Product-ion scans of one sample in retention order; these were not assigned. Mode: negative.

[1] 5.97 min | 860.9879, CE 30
614.979 [1.00], 696.993 [0.50], 532.983 [0.46], 574.989 [0.19],
778.982 [0.17], 492.985 [0.14], 410.976 [0.12], 656.994 [0.10],
450.974 [0.10], 739.003 [0.08], 141.016 [0.07], 598.961 [0.05],
697.035 [0.05], 779.028 [0.04], 328.971 [0.03], 368.981 [0.03],
596.981 [0.03], 328.996 [0.02], 516.955 [0.02]

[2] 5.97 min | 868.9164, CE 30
704.913 [1.00], 786.926 [0.75], 622.912 [0.56], 141.017 [0.19],
540.898 [0.09], 540.920 [0.08], 868.924 [0.06], 59.017 [0.03],
458.906 [0.02]

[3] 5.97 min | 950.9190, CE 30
786.917 [1.00], 868.920 [0.67], 704.921 [0.31], 141.016 [0.13],
622.906 [0.11], 950.918 [0.10], 540.904 [0.07], 223.017 [0.04],
622.933 [0.04], 869.009 [0.03], 866.165 [0.03], 827.936 [0.02]

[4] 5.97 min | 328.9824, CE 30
141.017 [1.00], 59.014 [0.59], 164.976 [0.07], 246.981 [0.05]

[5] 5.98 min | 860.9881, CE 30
614.983 [1.00], 696.991 [0.83], 532.982 [0.44], 410.982 [0.25],
574.988 [0.23], 778.984 [0.18], 450.984 [0.17], 141.017 [0.13],
492.977 [0.08], 615.033 [0.08], 657.008 [0.07], 492.992 [0.07],
368.969 [0.06], 328.984 [0.06], 779.033 [0.04], 697.079 [0.02],
599.930 [0.02]

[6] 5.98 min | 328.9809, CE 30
141.017 [1.00], 59.014 [0.62], 164.977 [0.06], 246.981 [0.05]

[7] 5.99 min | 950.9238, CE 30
786.926 [1.00], 868.918 [0.89], 704.917 [0.55], 141.017 [0.38],
622.915 [0.19], 786.883 [0.10], 540.908 [0.05], 59.014 [0.03],
786.994 [0.03], 704.973 [0.03], 223.018 [0.03]

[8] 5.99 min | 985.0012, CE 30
738.997 [1.00], 821.001 [0.68], 656.994 [0.64], 574.989 [0.21],
903.000 [0.20], 492.986 [0.07], 410.987 [0.05]

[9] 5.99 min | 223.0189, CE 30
59.016 [1.00]

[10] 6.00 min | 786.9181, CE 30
622.916 [1.00], 540.909 [0.52], 704.924 [0.48], 141.018 [0.13],
458.918 [0.11], 458.901 [0.04], 328.994 [0.03], 376.907 [0.03],
368.969 [0.02]

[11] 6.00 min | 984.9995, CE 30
739.002 [1.00], 821.005 [0.73], 656.996 [0.61], 574.993 [0.21],
903.011 [0.19], 492.988 [0.09], 410.986 [0.04], 305.021 [0.02]

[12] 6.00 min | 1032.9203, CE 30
868.924 [1.00], 950.934 [0.87], 950.899 [0.36], 141.017 [0.34],
786.929 [0.23], 1032.929 [0.22], 950.971 [0.17], 704.923 [0.16],
786.899 [0.10], 909.914 [0.04], 869.023 [0.04], 305.018 [0.02]

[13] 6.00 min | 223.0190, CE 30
59.016 [1.00]

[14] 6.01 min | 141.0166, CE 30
59.016 [1.00]

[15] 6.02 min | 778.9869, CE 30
532.984 [1.00], 614.988 [0.94], 410.990 [0.71], 450.980 [0.28],
492.995 [0.26], 575.002 [0.17], 368.980 [0.12], 328.978 [0.11],
696.989 [0.10], 286.975 [0.07], 246.979 [0.03], 596.969 [0.02]

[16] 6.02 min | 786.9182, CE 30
622.917 [1.00], 540.914 [0.46], 704.919 [0.35], 458.910 [0.11],
141.018 [0.10], 532.971 [0.03], 704.954 [0.03], 223.016 [0.02],
59.015 [0.02]

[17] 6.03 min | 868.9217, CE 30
704.921 [1.00], 622.915 [0.58], 786.929 [0.43], 786.906 [0.30],
141.017 [0.15], 540.920 [0.09], 704.873 [0.07], 458.905 [0.04],
702.662 [0.03], 598.952 [0.03], 540.902 [0.02]

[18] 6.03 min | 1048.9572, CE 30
884.957 [1.00], 802.952 [0.70], 966.968 [0.55], 720.952 [0.20],
966.925 [0.13], 141.015 [0.09], 1048.961 [0.09], 885.013 [0.06],
762.973 [0.06], 720.980 [0.05], 223.010 [0.05], 884.888 [0.04],
986.890 [0.03], 59.014 [0.03], 926.952 [0.02]

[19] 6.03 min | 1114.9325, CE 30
950.926 [1.00], 1032.928 [0.78], 1032.963 [0.40], 868.898 [0.21],
141.018 [0.21], 786.929 [0.16], 868.924 [0.12], 868.968 [0.12],
1073.954 [0.10], 1032.866 [0.08], 991.894 [0.04], 950.984 [0.04],
704.917 [0.03], 991.985 [0.03]

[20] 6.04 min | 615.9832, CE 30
598.952 [1.00], 141.018 [0.76], 516.948 [0.43], 434.943 [0.37],
328.982 [0.31], 329.987 [0.22], 410.998 [0.12], 59.014 [0.11],
368.973 [0.10], 369.975 [0.09], 411.983 [0.09], 287.974 [0.09],
286.971 [0.08], 352.941 [0.06], 433.961 [0.06], 246.980 [0.06],
247.984 [0.05], 599.952 [0.04], 369.999 [0.02], 412.006 [0.02],
515.960 [0.02], 223.014 [0.02]

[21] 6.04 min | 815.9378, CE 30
141.015 [1.00], 486.957 [0.12], 387.027 [0.06], 59.015 [0.05],
223.021 [0.05], 328.972 [0.04], 487.970 [0.03]

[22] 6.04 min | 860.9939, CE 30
614.983 [1.00], 696.984 [0.90], 532.972 [0.65], 574.992 [0.33],
410.991 [0.29], 779.001 [0.24], 450.977 [0.15], 141.018 [0.11],
492.979 [0.09], 328.981 [0.08], 656.980 [0.07], 368.969 [0.05],
246.987 [0.05], 680.971 [0.05], 778.970 [0.05], 492.999 [0.04],
657.001 [0.02]

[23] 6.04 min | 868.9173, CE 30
704.917 [1.00], 786.923 [0.54], 622.913 [0.47], 141.016 [0.16],
540.908 [0.12], 704.997 [0.04], 59.014 [0.03], 704.962 [0.02],
540.956 [0.02]

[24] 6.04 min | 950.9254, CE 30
786.927 [1.00], 868.908 [0.89], 868.939 [0.47], 704.919 [0.43],
141.017 [0.28], 950.917 [0.21], 622.913 [0.19], 622.898 [0.05],
827.912 [0.04], 784.388 [0.03], 680.943 [0.03], 868.874 [0.02]

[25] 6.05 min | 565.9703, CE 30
141.016 [1.00], 540.912 [0.37], 556.941 [0.28], 434.946 [0.19],
498.892 [0.17], 59.014 [0.15], 458.908 [0.12], 474.932 [0.11],
156.026 [0.10], 516.945 [0.07], 400.852 [0.07], 246.978 [0.07],
328.981 [0.06], 181.004 [0.04], 99.006 [0.04], 439.862 [0.04],
223.017 [0.03], 516.975 [0.03], 410.982 [0.03], 401.889 [0.03],
400.877 [0.03], 556.970 [0.02], 238.026 [0.02]

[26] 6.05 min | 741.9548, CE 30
141.016 [1.00], 615.984 [0.78], 411.989 [0.78], 533.980 [0.71],
410.982 [0.64], 597.970 [0.59], 450.965 [0.58], 451.982 [0.52],
328.981 [0.50], 369.982 [0.47], 599.949 [0.45], 532.977 [0.44],
433.959 [0.40], 495.989 [0.40], 493.983 [0.38], 368.971 [0.32],
516.943 [0.28], 616.014 [0.25], 329.987 [0.25], 246.979 [0.24],
614.985 [0.20], 599.933 [0.20], 435.947 [0.17], 515.978 [0.17],
59.014 [0.16], 679.989 [0.14], 598.957 [0.13], 517.963 [0.12],
494.008 [0.12], 492.986 [0.12], 413.987 [0.11], 598.929 [0.10],
533.958 [0.09], 532.996 [0.09], 515.948 [0.09], 434.933 [0.09]

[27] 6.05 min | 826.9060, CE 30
662.906 [1.00], 638.936 [0.58], 744.914 [0.47], 580.901 [0.41],
720.934 [0.39], 556.933 [0.25], 682.956 [0.16], 683.024 [0.16],
598.952 [0.15], 744.884 [0.14], 638.954 [0.13], 540.917 [0.13],
580.916 [0.09], 638.994 [0.08], 141.014 [0.06], 704.886 [0.06],
682.987 [0.06], 498.903 [0.05], 662.942 [0.05], 765.041 [0.04],
556.955 [0.04], 540.945 [0.04], 704.903 [0.03], 141.022 [0.03]

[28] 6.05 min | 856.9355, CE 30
141.016 [1.00], 712.978 [0.85], 712.954 [0.50], 631.020 [0.38],
59.014 [0.19], 223.014 [0.17], 702.890 [0.10], 142.020 [0.09]

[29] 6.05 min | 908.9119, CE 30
826.906 [1.00], 720.945 [0.98], 744.897 [0.95], 802.961 [0.89],
662.900 [0.87], 744.921 [0.74], 765.021 [0.67], 826.936 [0.65],
683.020 [0.50], 622.914 [0.43], 141.018 [0.35], 786.915 [0.29],
638.953 [0.26], 600.964 [0.21], 580.905 [0.21], 601.034 [0.17],
786.945 [0.15], 764.961 [0.14], 720.987 [0.14]

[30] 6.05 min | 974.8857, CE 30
810.878 [1.00], 892.877 [0.83], 728.886 [0.73], 892.905 [0.46],
141.016 [0.36], 912.798 [0.27], 810.913 [0.26], 851.882 [0.24],
892.838 [0.22], 892.931 [0.11], 810.838 [0.10], 141.028 [0.06],
142.019 [0.04], 59.017 [0.04]

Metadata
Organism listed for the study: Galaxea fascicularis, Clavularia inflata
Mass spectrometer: ABI Sciex 6600 TripleTOF
Preparation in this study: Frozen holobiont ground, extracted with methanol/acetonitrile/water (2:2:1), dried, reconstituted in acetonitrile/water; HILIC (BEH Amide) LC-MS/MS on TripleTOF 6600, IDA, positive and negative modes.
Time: 72 h
Material: whole coral holobiont
Method: HILIC, negative mode
Treatment: heat stress (33 °C)
Project: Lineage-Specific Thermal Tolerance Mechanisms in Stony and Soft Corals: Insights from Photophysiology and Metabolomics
